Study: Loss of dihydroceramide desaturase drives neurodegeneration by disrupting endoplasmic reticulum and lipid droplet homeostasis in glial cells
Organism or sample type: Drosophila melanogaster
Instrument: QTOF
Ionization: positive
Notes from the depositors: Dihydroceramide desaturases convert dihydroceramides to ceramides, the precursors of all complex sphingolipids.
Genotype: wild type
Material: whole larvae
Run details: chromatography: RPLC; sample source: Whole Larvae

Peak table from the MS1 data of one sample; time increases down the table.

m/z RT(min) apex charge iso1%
563.349 8.20 2.3e3 1 39
355.242 8.20 1.8e3 1 32
225.209 8.21 3.7e3 - -
240.229 8.22 1.6e3 - -
455.457 8.25 1.7e3 1 39
414.322 8.27 2.4e3 - -
540.447 8.28 2.6e3 1 34
436.304 8.28 1.7e3 - -
777.546 8.29 1.9e3 2 86
490.337 8.31 1.8e3 1 39
113.080 8.31 1.4e3 - -
236.905 8.35 1.3e3 - -
755.532 8.37 2.7e3 2 81
398.376 8.38 1.6e3 - -
236.903 8.39 1.5e3 - -
418.878 8.41 4.4e3 - -
455.457 8.41 2.3e3 1 43
376.319 8.41 1.9e3 1 37
733.519 8.42 3.1e3 2 78
354.337 8.43 3.3e3 - -
336.326 8.43 1.6e3 - -
439.213 8.43 1.4e3 - -
241.222 8.44 3.2e3 - -
496.421 8.46 3.6e3 1 27
453.229 8.47 2.0e3 - -
712.509 8.50 1.5e3 - -
113.080 8.52 1.5e3 - -
711.506 8.53 4.0e3 2 77
573.193 8.55 2.6e3 1 20
396.897 8.55 5.0e3 - -
707.503 8.56 6.9e3 1 40
690.531 8.56 6.4e3 - -
685.575 8.56 4.1e3 - -
551.201 8.56 2.9e3 1 31
756.652 8.56 2.3e3 1 52
415.236 8.56 2.0e3 - -
545.195 8.56 1.8e3 - -
706.506 8.56 1.7e3 - -
567.177 8.56 1.5e3 - -
348.311 8.57 8.2e3 1 25
